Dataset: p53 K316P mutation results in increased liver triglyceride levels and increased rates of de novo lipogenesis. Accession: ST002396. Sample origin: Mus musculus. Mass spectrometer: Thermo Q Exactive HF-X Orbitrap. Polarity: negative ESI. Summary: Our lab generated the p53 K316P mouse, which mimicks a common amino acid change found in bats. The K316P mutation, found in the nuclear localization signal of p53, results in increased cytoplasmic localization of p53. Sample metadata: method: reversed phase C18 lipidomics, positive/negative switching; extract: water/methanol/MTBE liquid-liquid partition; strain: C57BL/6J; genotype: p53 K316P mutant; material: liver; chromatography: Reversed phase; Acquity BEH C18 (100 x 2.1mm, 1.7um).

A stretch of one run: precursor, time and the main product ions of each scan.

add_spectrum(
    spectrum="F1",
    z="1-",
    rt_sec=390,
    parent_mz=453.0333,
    peak_mz=[82.953, 92.994, 143.011, 161.966, 213.014, 239.013, 453.035],
    intensity=[5, 6, 24, 6, 50, 7, 100]
)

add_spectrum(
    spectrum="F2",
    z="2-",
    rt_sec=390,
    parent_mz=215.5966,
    peak_mz=[52.998, 108.969, 122.894, 125.872, 128.995, 157.863, 166.993, 186.898, 190.549, 194.988, 195.007, 217.364, 218.926, 230.084],
    intensity=[16, 14, 44, 100, 26, 44, 49, 36, 17, 64, 26, 15, 38, 18]
)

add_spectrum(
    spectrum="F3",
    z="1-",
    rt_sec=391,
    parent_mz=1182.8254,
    peak_mz=[198.085, 280.329, 366.043, 1182.834],
    intensity=[32, 34, 33, 100]
)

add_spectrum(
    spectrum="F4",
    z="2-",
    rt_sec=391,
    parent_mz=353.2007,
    peak_mz=[57.681, 60.986, 72.840, 91.576, 96.959, 115.791, 119.448, 216.506, 266.987, 302.237, 304.984, 353.200],
    intensity=[4, 6, 4, 3, 31, 4, 4, 7, 6, 8, 5, 100]
)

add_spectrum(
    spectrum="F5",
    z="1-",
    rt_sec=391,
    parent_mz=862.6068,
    peak_mz=[213.014, 292.692, 676.213],
    intensity=[100, 61, 69]
)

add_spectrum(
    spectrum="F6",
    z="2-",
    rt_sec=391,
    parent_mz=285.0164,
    peak_mz=[57.756, 60.683, 70.773, 71.204, 83.049, 87.140, 95.302, 124.114, 155.114, 178.992, 216.990, 217.443, 220.094, 221.107, 244.983, 257.022, 264.988, 308.729],
    intensity=[7, 8, 6, 6, 7, 6, 5, 7, 7, 8, 14, 22, 6, 5, 18, 100, 31, 7]
)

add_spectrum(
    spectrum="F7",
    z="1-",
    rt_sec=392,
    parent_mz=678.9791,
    peak_mz=[60.981, 143.984, 166.992, 302.241, 314.988, 463.867, 469.438],
    intensity=[23, 14, 100, 26, 33, 16, 15]
)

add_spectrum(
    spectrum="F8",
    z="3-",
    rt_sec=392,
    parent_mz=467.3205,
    peak_mz=[107.225, 123.924, 146.312, 152.089, 183.803, 196.705, 215.485, 228.089, 446.988, 467.320],
    intensity=[3, 4, 4, 4, 3, 3, 22, 3, 5, 100]
)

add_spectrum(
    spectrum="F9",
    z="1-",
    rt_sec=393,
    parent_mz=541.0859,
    peak_mz=[60.897, 60.900, 66.908, 151.141, 181.050, 184.994, 195.022, 213.014, 215.085, 249.901, 302.234, 443.350, 497.097],
    intensity=[8, 9, 6, 7, 9, 7, 9, 77, 50, 7, 12, 8, 100]
)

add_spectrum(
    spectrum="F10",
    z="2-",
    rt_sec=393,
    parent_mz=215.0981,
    peak_mz=[59.431, 59.464, 60.632, 102.669, 122.893, 125.872, 128.994, 157.863, 166.991, 181.458, 186.897, 194.988, 195.005, 199.848, 218.928],
    intensity=[20, 19, 22, 16, 71, 62, 29, 23, 87, 18, 49, 100, 28, 21, 42]
)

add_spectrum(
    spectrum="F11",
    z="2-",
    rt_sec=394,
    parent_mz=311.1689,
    peak_mz=[58.287, 59.080, 60.691, 63.415, 84.732, 98.955, 117.955, 131.039, 131.160, 173.267, 183.011, 184.019, 217.337, 250.994, 290.983, 311.169],
    intensity=[1, 1, 2, 1, 1, 1, 1, 1, 1, 1, 10, 2, 5, 2, 8, 100]
)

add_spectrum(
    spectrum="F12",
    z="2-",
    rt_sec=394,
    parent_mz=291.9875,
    peak_mz=[60.688, 68.827, 116.751, 217.324, 228.025, 236.852, 291.987],
    intensity=[2, 2, 2, 9, 96, 2, 100]
)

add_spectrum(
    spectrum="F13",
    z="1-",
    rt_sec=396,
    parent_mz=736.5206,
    peak_mz=[60.983, 79.956, 93.891, 209.905, 476.404, 658.638, 736.520],
    intensity=[4, 2, 1, 2, 2, 2, 100]
)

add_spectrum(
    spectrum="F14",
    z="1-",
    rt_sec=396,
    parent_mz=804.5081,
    peak_mz=[60.982, 180.034, 302.336, 761.283, 798.299],
    intensity=[100, 59, 62, 66, 59]
)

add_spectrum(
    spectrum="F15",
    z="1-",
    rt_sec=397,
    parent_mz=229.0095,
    peak_mz=[229.009],
    intensity=[100]
)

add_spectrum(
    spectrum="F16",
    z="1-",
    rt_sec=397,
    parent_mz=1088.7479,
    peak_mz=[87.044, 101.071, 138.019, 143.118, 155.082, 158.936, 186.124, 197.129, 302.188, 402.660, 508.350, 553.784, 893.605, 962.689, 1047.786, 1088.740],
    intensity=[28, 50, 33, 70, 78, 35, 77, 100, 62, 35, 55, 33, 56, 33, 41, 61]
)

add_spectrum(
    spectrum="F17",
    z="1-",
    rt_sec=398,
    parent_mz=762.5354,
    peak_mz=[74.990, 136.878, 373.392, 554.751, 587.229, 762.534],
    intensity=[25, 26, 27, 30, 27, 100]
)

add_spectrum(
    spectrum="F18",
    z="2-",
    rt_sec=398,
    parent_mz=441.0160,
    peak_mz=[52.636, 60.808, 61.761, 70.443, 82.650, 96.959, 109.562, 146.452, 148.997, 215.671, 238.838, 247.936, 285.718, 302.237, 352.982, 363.425, 441.016],
    intensity=[4, 6, 4, 4, 4, 7, 4, 5, 4, 27, 4, 4, 4, 6, 6, 4, 100]
)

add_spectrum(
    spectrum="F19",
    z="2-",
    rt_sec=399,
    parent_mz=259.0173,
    peak_mz=[60.664, 143.011, 152.042, 154.993, 163.017, 166.605, 189.018, 190.993, 192.988, 211.017, 213.014, 217.896, 217.918, 218.987, 230.986, 239.012, 257.004, 259.017],
    intensity=[1, 9, 1, 1, 3, 1, 1, 1, 2, 4, 28, 1, 2, 1, 1, 8, 1, 100]
)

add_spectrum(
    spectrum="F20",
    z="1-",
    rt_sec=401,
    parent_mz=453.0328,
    peak_mz=[143.010, 173.171, 213.014, 214.948, 239.009, 302.240, 316.811, 453.034],
    intensity=[27, 5, 45, 41, 6, 6, 4, 100]
)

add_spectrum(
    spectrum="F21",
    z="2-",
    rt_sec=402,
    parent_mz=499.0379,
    peak_mz=[60.987, 63.670, 82.256, 86.947, 99.318, 109.322, 126.449, 152.157, 213.014, 303.813, 322.981, 323.030, 453.034],
    intensity=[20, 13, 10, 10, 10, 11, 11, 12, 25, 11, 13, 11, 100]
)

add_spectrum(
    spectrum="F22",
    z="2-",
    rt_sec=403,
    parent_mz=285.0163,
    peak_mz=[50.516, 60.699, 64.307, 68.274, 101.557, 107.742, 153.527, 178.992, 190.768, 216.989, 217.155, 244.984, 257.021, 264.990],
    intensity=[7, 14, 7, 7, 6, 7, 7, 12, 6, 16, 26, 19, 100, 30]
)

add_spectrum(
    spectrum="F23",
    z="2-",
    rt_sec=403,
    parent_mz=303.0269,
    peak_mz=[52.893, 60.984, 60.987, 113.020, 144.870, 172.482, 216.988, 217.162, 242.987, 254.985, 257.022, 262.993, 280.832, 282.980],
    intensity=[8, 13, 14, 10, 11, 9, 40, 9, 13, 15, 100, 17, 11, 32]
)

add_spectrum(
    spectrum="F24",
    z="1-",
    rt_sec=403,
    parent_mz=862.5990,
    peak_mz=[60.984, 112.950, 213.015, 481.995],
    intensity=[100, 41, 94, 59]
)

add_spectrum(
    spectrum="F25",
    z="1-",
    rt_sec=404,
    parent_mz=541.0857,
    peak_mz=[60.900, 195.023, 213.014, 215.084, 215.110, 497.096],
    intensity=[11, 7, 75, 39, 12, 100]
)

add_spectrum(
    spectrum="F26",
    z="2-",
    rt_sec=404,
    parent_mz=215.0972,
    peak_mz=[52.647, 60.738, 61.877, 79.813, 94.350, 112.985, 116.995, 122.893, 125.872, 128.995, 151.194, 157.862, 166.992, 186.897, 194.987, 195.005, 197.117],
    intensity=[16, 27, 17, 16, 22, 20, 27, 56, 55, 35, 17, 23, 70, 47, 100, 31, 25]
)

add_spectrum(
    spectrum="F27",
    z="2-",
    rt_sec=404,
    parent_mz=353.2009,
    peak_mz=[53.919, 56.580, 60.632, 77.299, 96.959, 218.938, 266.986, 312.989, 332.980, 353.200],
    intensity=[4, 5, 4, 3, 30, 5, 8, 5, 5, 100]
)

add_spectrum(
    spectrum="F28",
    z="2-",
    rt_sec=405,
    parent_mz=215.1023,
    peak_mz=[75.982, 94.751, 95.560, 115.905, 122.893, 125.872, 128.995, 144.830, 151.402, 154.154, 157.862, 166.992, 186.897, 194.987, 195.006, 197.119, 218.927],
    intensity=[14, 16, 20, 18, 66, 52, 28, 18, 16, 16, 33, 75, 64, 100, 26, 17, 38]
)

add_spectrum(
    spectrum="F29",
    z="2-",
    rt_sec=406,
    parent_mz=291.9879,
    peak_mz=[60.986, 228.025, 291.988, 302.181],
    intensity=[3, 100, 98, 2]
)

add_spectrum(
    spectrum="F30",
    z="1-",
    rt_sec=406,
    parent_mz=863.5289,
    peak_mz=[60.949, 60.981, 60.984, 108.043, 130.883, 213.014, 244.899, 276.074, 297.727, 302.190, 305.069, 324.128, 415.950, 823.464],
    intensity=[38, 66, 39, 44, 38, 98, 39, 40, 45, 100, 40, 43, 42, 50]
)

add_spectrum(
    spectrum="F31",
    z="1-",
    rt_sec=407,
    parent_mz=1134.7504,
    peak_mz=[82.575, 98.495, 302.237, 428.610, 567.191, 588.915],
    intensity=[32, 34, 100, 33, 35, 32]
)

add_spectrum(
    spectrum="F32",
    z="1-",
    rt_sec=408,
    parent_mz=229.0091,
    peak_mz=[229.009],
    intensity=[100]
)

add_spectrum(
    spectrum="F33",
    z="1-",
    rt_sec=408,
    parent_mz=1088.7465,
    peak_mz=[143.118, 155.082, 168.116, 173.226, 186.125, 197.129, 199.104, 256.203, 986.607, 1088.760],
    intensity=[36, 48, 31, 31, 47, 100, 27, 38, 30, 50]
)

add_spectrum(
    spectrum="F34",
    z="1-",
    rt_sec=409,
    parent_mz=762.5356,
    peak_mz=[60.693, 63.629, 68.231, 79.889, 108.799, 118.075, 217.302, 217.327, 762.534],
    intensity=[15, 13, 12, 11, 11, 11, 28, 19, 100]
)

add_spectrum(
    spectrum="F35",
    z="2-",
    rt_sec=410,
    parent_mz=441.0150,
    peak_mz=[60.986, 60.989, 96.959, 146.546, 302.237, 318.199, 441.017],
    intensity=[4, 9, 10, 4, 10, 5, 100]
)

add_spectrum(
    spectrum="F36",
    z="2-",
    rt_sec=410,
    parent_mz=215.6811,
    peak_mz=[60.632, 63.556, 75.257, 79.773, 85.954, 94.107, 119.138, 122.894, 125.872, 157.862, 166.992, 178.921, 183.286, 186.898, 194.987, 195.006, 218.912, 219.028],
    intensity=[24, 21, 18, 17, 17, 18, 17, 25, 100, 33, 47, 18, 19, 18, 63, 30, 35, 18]
)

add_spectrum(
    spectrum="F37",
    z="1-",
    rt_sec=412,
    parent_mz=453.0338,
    peak_mz=[143.011, 153.153, 213.014, 239.011, 383.027, 422.226, 453.034],
    intensity=[21, 5, 41, 7, 5, 6, 100]
)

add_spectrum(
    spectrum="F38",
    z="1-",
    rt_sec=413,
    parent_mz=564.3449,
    peak_mz=[60.921, 102.864, 205.983, 214.984, 215.009, 556.622, 564.346],
    intensity=[17, 9, 9, 59, 20, 10, 100]
)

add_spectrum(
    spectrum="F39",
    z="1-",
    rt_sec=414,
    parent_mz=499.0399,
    peak_mz=[55.963, 127.990, 177.830, 217.160, 265.991, 453.032],
    intensity=[14, 13, 13, 52, 12, 100]
)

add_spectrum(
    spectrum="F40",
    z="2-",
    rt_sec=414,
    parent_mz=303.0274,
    peak_mz=[56.434, 60.698, 96.441, 101.926, 171.321, 213.973, 214.095, 216.989, 217.148, 246.346, 254.985, 257.022, 263.543, 276.705, 282.982],
    intensity=[11, 14, 12, 11, 10, 11, 11, 40, 46, 11, 15, 100, 11, 13, 44]
)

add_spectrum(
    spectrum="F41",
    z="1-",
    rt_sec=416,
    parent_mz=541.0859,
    peak_mz=[60.900, 132.897, 195.023, 205.866, 213.014, 213.179, 215.081, 215.106, 408.721, 497.096],
    intensity=[14, 5, 12, 5, 65, 5, 36, 12, 5, 100]
)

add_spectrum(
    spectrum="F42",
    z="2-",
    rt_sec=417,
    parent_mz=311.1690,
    peak_mz=[59.137, 60.691, 183.012, 184.019, 190.881, 203.716, 210.740, 217.335, 290.985, 311.169],
    intensity=[1, 2, 9, 3, 1, 1, 1, 5, 7, 100]
)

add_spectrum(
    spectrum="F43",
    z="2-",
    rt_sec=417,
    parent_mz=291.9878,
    peak_mz=[60.685, 151.931, 157.679, 193.862, 217.456, 228.025, 259.003, 291.988],
    intensity=[3, 2, 2, 2, 5, 100, 2, 100]
)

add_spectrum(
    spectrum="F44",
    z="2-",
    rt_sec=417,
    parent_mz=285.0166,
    peak_mz=[60.684, 89.540, 92.972, 102.922, 136.624, 159.305, 178.991, 216.989, 217.422, 217.443, 228.422, 244.983, 257.022, 264.991, 294.555],
    intensity=[9, 6, 6, 7, 6, 7, 11, 19, 6, 21, 6, 24, 100, 28, 6]
)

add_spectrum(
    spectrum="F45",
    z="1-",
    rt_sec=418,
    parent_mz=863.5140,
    peak_mz=[60.983, 60.987, 213.014, 247.271, 302.235, 435.022, 808.440],
    intensity=[23, 25, 100, 21, 39, 36, 24]
)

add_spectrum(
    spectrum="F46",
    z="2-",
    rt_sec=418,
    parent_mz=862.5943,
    peak_mz=[218.843, 309.959, 435.021],
    intensity=[100, 43, 62]
)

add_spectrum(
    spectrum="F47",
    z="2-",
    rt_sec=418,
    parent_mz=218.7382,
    peak_mz=[55.128, 58.335, 59.505, 60.858, 110.094, 116.012, 118.626, 170.987, 178.992, 179.009, 190.991, 198.981, 198.999, 215.337],
    intensity=[11, 12, 13, 21, 14, 16, 13, 31, 41, 18, 21, 45, 46, 100]
)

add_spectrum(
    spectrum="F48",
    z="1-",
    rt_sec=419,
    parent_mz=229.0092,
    peak_mz=[229.009],
    intensity=[100]
)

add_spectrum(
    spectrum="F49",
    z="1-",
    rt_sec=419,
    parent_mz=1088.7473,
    peak_mz=[101.071, 108.993, 143.118, 155.082, 186.124, 197.129, 222.996, 256.202, 345.806, 467.358, 703.451, 737.520, 811.878, 966.285],
    intensity=[29, 30, 37, 61, 45, 100, 25, 42, 26, 24, 34, 30, 27, 29]
)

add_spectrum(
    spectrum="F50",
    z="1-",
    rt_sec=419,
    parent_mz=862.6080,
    peak_mz=[60.983, 189.885, 213.013, 294.286, 362.062, 404.015, 424.133],
    intensity=[100, 42, 93, 43, 54, 45, 48]
)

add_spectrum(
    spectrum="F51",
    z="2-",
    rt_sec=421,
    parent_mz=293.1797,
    peak_mz=[60.691, 92.995, 96.959, 193.159, 217.295, 229.028, 242.987, 244.984, 249.184, 252.990, 272.996, 293.179],
    intensity=[1, 1, 53, 2, 3, 4, 1, 1, 1, 3, 3, 100]
)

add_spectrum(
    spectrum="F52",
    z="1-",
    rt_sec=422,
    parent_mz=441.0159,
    peak_mz=[95.072, 96.959, 103.957, 241.258, 251.126, 441.016],
    intensity=[3, 4, 3, 4, 4, 100]
)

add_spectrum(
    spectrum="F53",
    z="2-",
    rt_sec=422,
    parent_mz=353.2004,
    peak_mz=[51.765, 59.951, 60.632, 63.420, 65.852, 96.959, 164.502, 198.724, 203.875, 218.920, 218.941, 266.985, 312.993, 332.997, 353.201],
    intensity=[4, 5, 8, 5, 4, 35, 5, 4, 5, 10, 5, 7, 6, 4, 100]
)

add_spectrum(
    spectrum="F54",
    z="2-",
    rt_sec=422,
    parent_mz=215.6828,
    peak_mz=[60.633, 71.358, 75.750, 81.458, 85.964, 88.048, 125.872, 126.880, 128.996, 157.862, 166.992, 179.359, 179.403, 194.987, 218.906, 218.927],
    intensity=[16, 13, 14, 12, 12, 13, 100, 16, 20, 33, 38, 13, 13, 47, 14, 32]
)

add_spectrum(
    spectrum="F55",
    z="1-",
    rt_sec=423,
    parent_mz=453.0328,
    peak_mz=[79.887, 88.034, 92.994, 143.011, 213.014, 239.007, 453.034],
    intensity=[5, 5, 6, 22, 52, 7, 100]
)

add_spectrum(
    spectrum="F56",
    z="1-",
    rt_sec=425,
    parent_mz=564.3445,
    peak_mz=[60.987, 194.946, 222.156, 302.193, 303.320, 310.201, 385.388, 564.348],
    intensity=[37, 16, 18, 37, 17, 18, 17, 100]
)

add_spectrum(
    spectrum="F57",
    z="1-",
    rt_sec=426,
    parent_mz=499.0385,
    peak_mz=[55.005, 158.201, 213.015, 217.982, 318.278, 453.032],
    intensity=[10, 11, 19, 12, 12, 100]
)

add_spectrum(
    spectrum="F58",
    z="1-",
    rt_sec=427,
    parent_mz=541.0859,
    peak_mz=[74.061, 195.023, 213.014, 217.033, 217.056, 296.252, 299.091, 371.933, 445.993, 497.096],
    intensity=[5, 6, 52, 9, 11, 4, 5, 5, 6, 100]
)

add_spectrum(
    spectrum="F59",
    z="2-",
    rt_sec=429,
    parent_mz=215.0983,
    peak_mz=[56.931, 60.987, 109.844, 116.995, 122.893, 125.872, 128.995, 145.690, 157.862, 164.995, 166.992, 171.200, 178.847, 186.898, 194.987, 195.007, 197.117, 202.336],
    intensity=[14, 27, 13, 14, 45, 41, 35, 13, 13, 18, 71, 12, 13, 23, 100, 28, 17, 12]
)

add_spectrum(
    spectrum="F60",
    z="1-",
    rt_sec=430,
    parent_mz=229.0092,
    peak_mz=[229.009],
    intensity=[100]
)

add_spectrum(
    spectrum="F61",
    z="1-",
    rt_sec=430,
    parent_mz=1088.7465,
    peak_mz=[93.121, 143.118, 155.082, 182.802, 186.123, 197.129, 199.058, 225.161, 256.204, 257.165, 284.235, 455.514, 569.779, 570.339, 703.405, 771.998, 856.138, 1088.738],
    intensity=[22, 52, 57, 26, 26, 100, 25, 23, 45, 26, 24, 25, 28, 24, 34, 27, 24, 42]
)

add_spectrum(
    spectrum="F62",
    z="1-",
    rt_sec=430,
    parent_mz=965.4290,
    peak_mz=[76.949, 77.945, 78.958, 217.152, 247.296, 515.793],
    intensity=[24, 22, 56, 100, 26, 29]
)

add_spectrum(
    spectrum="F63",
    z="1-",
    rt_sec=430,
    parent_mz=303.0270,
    peak_mz=[51.012, 60.915, 216.990, 217.138, 217.163, 242.986, 254.910, 254.985, 257.022, 262.994, 282.982],
    intensity=[10, 11, 42, 18, 26, 13, 12, 18, 100, 29, 35]
)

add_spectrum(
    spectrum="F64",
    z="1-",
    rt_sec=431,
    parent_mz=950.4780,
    peak_mz=[80.934, 258.428, 368.553, 435.768, 850.624],
    intensity=[90, 88, 88, 88, 100]
)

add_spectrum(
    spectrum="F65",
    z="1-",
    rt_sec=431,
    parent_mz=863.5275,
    peak_mz=[101.054, 213.013, 272.858, 588.780],
    intensity=[53, 100, 56, 56]
)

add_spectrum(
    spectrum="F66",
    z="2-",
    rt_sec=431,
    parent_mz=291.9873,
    peak_mz=[60.690, 73.594, 104.401, 122.819, 154.739, 217.327, 228.025, 291.987],
    intensity=[3, 2, 2, 2, 2, 7, 97, 100]
)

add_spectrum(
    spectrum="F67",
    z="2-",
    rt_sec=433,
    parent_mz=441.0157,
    peak_mz=[50.390, 53.758, 55.044, 60.740, 77.699, 96.959, 98.111, 150.390, 157.896, 168.981, 216.514, 308.314, 314.985, 441.017],
    intensity=[3, 3, 3, 6, 3, 11, 3, 4, 4, 4, 12, 3, 4, 100]
)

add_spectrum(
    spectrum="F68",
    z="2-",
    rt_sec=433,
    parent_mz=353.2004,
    peak_mz=[60.634, 65.067, 65.572, 85.569, 91.103, 96.959, 148.464, 184.841, 221.888, 234.375, 264.992, 266.986, 332.978, 353.201],
    intensity=[6, 4, 4, 4, 4, 35, 4, 5, 5, 4, 6, 10, 7, 100]
)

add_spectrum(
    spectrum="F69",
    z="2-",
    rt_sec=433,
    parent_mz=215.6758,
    peak_mz=[60.986, 122.893, 125.872, 128.995, 157.862, 166.992, 194.988, 195.005],
    intensity=[38, 21, 100, 26, 28, 73, 91, 24]
)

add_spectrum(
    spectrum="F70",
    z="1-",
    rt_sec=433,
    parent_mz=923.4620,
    peak_mz=[68.964, 75.057, 98.036, 106.043, 417.651, 421.898],
    intensity=[95, 75, 83, 100, 90, 82]
)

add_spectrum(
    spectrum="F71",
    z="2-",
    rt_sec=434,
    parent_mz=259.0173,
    peak_mz=[60.663, 143.011, 163.017, 189.017, 190.993, 192.988, 193.007, 211.016, 212.961, 213.014, 214.018, 217.978, 218.987, 230.983, 231.025, 239.014, 257.005, 259.017],
    intensity=[1, 12, 3, 1, 1, 3, 1, 3, 1, 28, 1, 2, 2, 1, 1, 7, 2, 100]
)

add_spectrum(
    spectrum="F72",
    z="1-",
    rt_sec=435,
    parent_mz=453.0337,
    peak_mz=[143.010, 186.874, 213.015, 453.036],
    intensity=[21, 5, 50, 100]
)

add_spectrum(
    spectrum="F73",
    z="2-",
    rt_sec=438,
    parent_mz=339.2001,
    peak_mz=[60.986, 85.245, 91.374, 96.850, 115.333, 126.521, 132.880, 163.112, 183.012, 223.004, 250.955, 261.655, 278.986, 287.449, 290.987, 298.994, 318.983, 339.200],
    intensity=[3, 1, 2, 2, 1, 2, 2, 2, 8, 1, 2, 2, 4, 2, 4, 3, 5, 100]
)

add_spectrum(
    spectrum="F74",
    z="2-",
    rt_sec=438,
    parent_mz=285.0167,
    peak_mz=[57.431, 57.539, 60.862, 66.015, 69.493, 80.011, 81.196, 215.288, 215.314, 216.989, 217.010, 224.998, 244.984, 257.021, 264.988],
    intensity=[6, 7, 11, 8, 7, 9, 7, 17, 43, 22, 9, 8, 22, 100, 44]
)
